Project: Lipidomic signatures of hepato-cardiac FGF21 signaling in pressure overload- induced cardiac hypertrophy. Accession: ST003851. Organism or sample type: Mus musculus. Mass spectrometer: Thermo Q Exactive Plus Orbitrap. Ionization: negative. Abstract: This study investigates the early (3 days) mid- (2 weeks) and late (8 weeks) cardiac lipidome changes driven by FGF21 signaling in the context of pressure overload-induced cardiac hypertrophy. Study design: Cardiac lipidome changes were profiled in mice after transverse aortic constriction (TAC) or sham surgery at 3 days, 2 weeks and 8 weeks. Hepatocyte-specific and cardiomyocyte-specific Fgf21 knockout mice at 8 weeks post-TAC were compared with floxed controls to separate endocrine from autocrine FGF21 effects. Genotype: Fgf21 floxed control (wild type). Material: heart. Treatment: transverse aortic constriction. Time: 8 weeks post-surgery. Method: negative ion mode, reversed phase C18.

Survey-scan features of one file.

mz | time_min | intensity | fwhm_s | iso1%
222.8737 | 16.02 | 9.2e4 | 6 | -
321.0183 | 16.02 | 9.1e4 | 167 | -
193.8147 | 16.02 | 7.8e4 | 37 | -
191.8577 | 16.02 | 7.5e4 | 6 | -
201.8473 | 16.02 | 7.2e4 | 16 | -
210.1242 | 16.02 | 6.8e4 | 21 | -
599.0354 | 16.02 | 6.5e4 | 91 | -
657.0571 | 16.02 | 6.3e4 | 61 | -
224.8707 | 16.02 | 6.2e4 | 16 | -
179.8561 | 16.03 | 3.8e5 | 8 | -
211.8494 | 16.03 | 3.4e5 | 16 | -
181.8562 | 16.03 | 2.0e5 | 8 | -
218.8773 | 16.03 | 1.9e5 | 39 | -
189.8605 | 16.03 | 1.3e5 | 7 | -
258.9009 | 16.03 | 1.1e5 | 34 | -
382.1315 | 16.03 | 9.5e4 | 8 | -
225.9262 | 16.03 | 8.7e4 | 9 | -
533.0427 | 16.03 | 8.1e4 | 72 | -
565.0493 | 16.03 | 7.7e4 | 169 | -
230.1031 | 16.03 | 7.5e4 | 41 | -
160.8408 | 16.03 | 6.2e4 | 8 | -
661.0325 | 16.03 | 6.1e4 | 17 | -
577.0497 | 16.03 | 6.0e4 | 17 | -
166.0498 | 16.05 | 6.9e4 | 53 | -
399.0105 | 16.05 | 6.7e4 | 33 | -
249.1245 | 16.05 | 6.3e4 | 83 | -
261.1247 | 16.05 | 5.9e4 | 34 | -
487.0208 | 16.06 | 7.8e4 | 152 | -
582.5305 | 16.06 | 6.0e4 | 4 | -
976.8356 | 16.07 | 1.5e5 | 3 | 57
175.0503 | 16.08 | 7.6e4 | 40 | -
221.0927 | 16.08 | 6.7e4 | 90 | -
228.1351 | 16.08 | 6.4e4 | 44 | -
675.0480 | 16.10 | 6.1e4 | 26 | -
1002.8521 | 16.11 | 6.2e4 | 8 | 101
369.0363 | 16.13 | 8.2e4 | 275 | -
158.8919 | 16.14 | 2.8e5 | 19 | -
537.0184 | 16.14 | 6.3e4 | 95 | -
336.9935 | 16.14 | 5.9e4 | 12 | -
212.9973 | 16.15 | 7.2e4 | 9 | -
303.0076 | 16.15 | 6.8e4 | 35 | -
232.9297 | 16.15 | 6.3e4 | 11 | -
175.0867 | 16.20 | 8.6e4 | 65 | -
279.1717 | 16.21 | 2.2e5 | 21 | -
701.5852 | 16.21 | 8.7e4 | 8 | -
217.0977 | 16.21 | 7.1e4 | 45 | -
747.6173 | 16.21 | 6.6e4 | 13 | -
173.0710 | 16.21 | 6.3e4 | 41 | -
581.5272 | 16.23 | 2.2e5 | 7 | -
293.1798 | 16.23 | 1.6e5 | 19 | -
709.6479 | 16.23 | 9.0e4 | 14 | -
275.1406 | 16.23 | 8.1e4 | 24 | -
379.2695 | 16.23 | 6.7e4 | 20 | -
1028.8715 | 16.23 | 6.4e4 | 11 | -
990.8510 | 16.24 | 9.5e4 | 3 | -
547.0219 | 16.26 | 8.9e4 | 75 | -
481.0133 | 16.26 | 6.7e4 | 82 | -
238.9322 | 16.26 | 6.2e4 | 14 | -
221.0242 | 16.26 | 6.0e4 | 34 | -
219.1134 | 16.29 | 2.0e5 | 271 | -
617.0261 | 16.29 | 6.3e4 | 24 | -
515.0152 | 16.30 | 8.1e4 | 16 | -
413.0261 | 16.30 | 6.9e4 | 44 | -
169.0071 | 16.30 | 6.4e4 | 40 | -
629.0254 | 16.31 | 7.1e4 | 12 | -
627.0295 | 16.31 | 6.7e4 | 68 | -
703.0424 | 16.31 | 6.6e4 | 9 | -
254.0059 | 16.31 | 6.5e4 | 64 | -
367.0205 | 16.31 | 6.2e4 | 115 | -
525.0193 | 16.31 | 6.1e4 | 9 | -
228.1350 | 16.31 | 6.0e4 | 13 | -
170.8322 | 16.33 | 4.2e5 | 6 | -
168.8351 | 16.33 | 3.2e5 | 5 | -
163.8392 | 16.33 | 3.1e5 | 5 | -
165.8362 | 16.33 | 2.9e5 | 5 | -
172.8292 | 16.33 | 2.8e5 | 5 | -
243.9529 | 16.33 | 2.3e5 | 4 | -
178.8554 | 16.33 | 2.2e5 | 6 | -
184.8577 | 16.33 | 2.1e5 | 6 | -
396.1467 | 16.33 | 1.9e5 | 6 | -
212.8451 | 16.33 | 1.7e5 | 8 | -
156.0654 | 16.33 | 1.6e5 | 74 | -
153.8674 | 16.33 | 1.5e5 | 6 | -
201.8582 | 16.33 | 1.5e5 | 11 | -
189.8605 | 16.33 | 1.4e5 | 4 | -
201.8013 | 16.33 | 1.3e5 | 12 | -
172.8309 | 16.33 | 1.2e5 | 6 | -
167.8333 | 16.33 | 1.1e5 | 7 | -
222.8294 | 16.33 | 1.1e5 | 8 | -
220.8725 | 16.33 | 1.0e5 | 9 | -
382.1314 | 16.33 | 8.3e4 | 6 | -
423.0083 | 16.33 | 7.3e4 | 52 | -
483.0091 | 16.33 | 7.3e4 | 270 | -
154.0861 | 16.33 | 6.7e4 | 17 | -
274.9961 | 16.33 | 6.5e4 | 22 | -
485.0251 | 16.33 | 6.4e4 | 33 | -
224.8707 | 16.33 | 6.3e4 | 10 | -
231.1136 | 16.33 | 6.1e4 | 22 | -
661.0696 | 16.33 | 6.0e4 | 15 | -
161.9125 | 16.34 | 3.2e5 | 6 | -
199.8503 | 16.34 | 2.4e5 | 10 | -
173.8813 | 16.34 | 2.3e5 | 6 | -
208.8485 | 16.34 | 2.2e5 | 11 | -
209.9484 | 16.34 | 1.7e5 | 12 | -
199.8483 | 16.34 | 1.4e5 | 6 | -
239.8682 | 16.34 | 1.3e5 | 11 | -
236.8686 | 16.34 | 1.1e5 | 8 | -
155.8645 | 16.34 | 1.1e5 | 6 | -
185.9103 | 16.34 | 8.8e4 | 6 | -
381.0199 | 16.34 | 7.7e4 | 16 | -
201.8473 | 16.34 | 7.5e4 | 16 | -
401.0427 | 16.34 | 6.8e4 | 9 | -
194.0814 | 16.34 | 6.0e4 | 19 | -
247.8989 | 16.36 | 7.7e4 | 8 | -
565.0126 | 16.36 | 6.1e4 | 20 | -
267.1354 | 16.40 | 6.4e4 | 69 | -
1004.8670 | 16.43 | 1.9e5 | 3 | -
176.0707 | 16.43 | 1.6e5 | 60 | -
220.1086 | 16.43 | 8.0e4 | 20 | -
173.0710 | 16.43 | 7.8e4 | 6 | -
265.1560 | 16.43 | 6.6e4 | 73 | -
242.0935 | 16.43 | 5.9e4 | 5 | -
221.1291 | 16.45 | 3.4e5 | 59 | -
725.6426 | 16.45 | 2.3e5 | 7 | 54
609.5582 | 16.45 | 2.3e5 | 7 | 46
159.0552 | 16.45 | 2.0e5 | 13 | -
235.1086 | 16.45 | 1.7e5 | 45 | -
191.0817 | 16.45 | 1.0e5 | 88 | -
1027.8677 | 16.45 | 9.1e4 | 5 | 93
215.0820 | 16.45 | 8.1e4 | 26 | -
207.0768 | 16.45 | 6.6e4 | 59 | -
203.0819 | 16.45 | 6.5e4 | 68 | -
581.5272 | 16.46 | 2.4e5 | 7 | 35
253.1194 | 16.46 | 1.7e5 | 60 | -
247.1087 | 16.46 | 1.2e5 | 41 | -
709.6478 | 16.46 | 1.1e5 | 5 | -
701.5850 | 16.46 | 9.7e4 | 6 | -
214.0980 | 16.46 | 9.4e4 | 80 | -
189.0661 | 16.46 | 7.9e4 | 10 | -
217.0977 | 16.46 | 7.2e4 | 9 | -
237.1243 | 16.46 | 6.3e4 | 49 | -
808.7778 | 16.46 | 6.1e4 | 3 | -
261.1247 | 16.46 | 6.0e4 | 14 | -
165.0658 | 16.47 | 7.3e4 | 78 | -
353.2164 | 16.48 | 7.0e4 | 125 | -
385.0115 | 16.50 | 7.4e4 | 96 | -
158.8919 | 16.51 | 3.0e5 | 18 | -
204.9887 | 16.51 | 1.0e5 | 180 | -
245.0039 | 16.51 | 6.6e4 | 16 | -
225.7980 | 16.51 | 6.2e4 | 10 | -
197.0023 | 16.53 | 8.7e4 | 295 | -
232.9296 | 16.53 | 7.0e4 | 71 | -
235.9306 | 16.53 | 7.0e4 | 88 | -
161.8883 | 16.53 | 6.7e4 | 13 | -
236.9300 | 16.55 | 1.7e5 | 96 | -
206.9417 | 16.56 | 3.3e5 | 84 | -
200.9393 | 16.56 | 3.0e5 | 110 | -
625.0503 | 16.56 | 6.5e4 | 153 | -
236.8686 | 16.56 | 6.4e4 | 32 | -
641.0454 | 16.56 | 6.3e4 | 25 | -
449.0069 | 16.56 | 6.0e4 | 44 | -
353.0247 | 16.57 | 9.0e4 | 152 | -
230.9879 | 16.57 | 7.9e4 | 9 | -
289.0120 | 16.57 | 7.6e4 | 109 | -
483.0459 | 16.57 | 6.6e4 | 70 | -
331.0031 | 16.58 | 7.9e4 | 10 | -
655.0419 | 16.58 | 6.7e4 | 13 | -
174.0761 | 16.58 | 5.9e4 | 31 | -
208.8485 | 16.60 | 1.5e5 | 7 | -
218.8773 | 16.61 | 1.1e5 | 4 | -
212.9974 | 16.61 | 8.5e4 | 27 | -
599.0353 | 16.61 | 7.0e4 | 33 | -
193.8147 | 16.61 | 6.3e4 | 87 | -
621.0386 | 16.61 | 6.0e4 | 67 | -
421.0123 | 16.62 | 7.5e4 | 80 | -
535.0222 | 16.62 | 6.1e4 | 42 | -
485.0249 | 16.64 | 6.2e4 | 44 | -
230.1031 | 16.64 | 6.1e4 | 9 | -
379.0208 | 16.65 | 6.2e4 | 18 | -
515.0522 | 16.65 | 6.0e4 | 27 | -
746.6157 | 16.68 | 1.4e5 | 50 | -
413.0261 | 16.68 | 7.5e4 | 59 | -
265.1560 | 16.68 | 6.7e4 | 15 | -
726.6465 | 16.68 | 6.7e4 | 9 | -
319.0026 | 16.68 | 6.3e4 | 29 | -
215.0820 | 16.68 | 6.2e4 | 7 | -
245.0041 | 16.73 | 7.2e4 | 16 | -
279.0065 | 16.73 | 6.4e4 | 22 | -
178.8873 | 16.74 | 1.4e5 | 102 | -
234.9293 | 16.74 | 1.2e5 | 89 | -
162.8873 | 16.74 | 6.9e4 | 63 | -
623.0351 | 16.75 | 6.1e4 | 20 | -
258.9009 | 16.77 | 9.2e4 | 54 | -
365.0249 | 16.77 | 7.5e4 | 71 | -
367.0042 | 16.78 | 8.0e4 | 87 | -
449.0239 | 16.78 | 6.6e4 | 26 | -
575.0533 | 16.80 | 6.3e4 | 60 | -
160.8851 | 16.82 | 1.4e5 | 85 | -
385.0314 | 16.82 | 6.5e4 | 62 | -
180.8894 | 16.82 | 6.3e4 | 71 | -
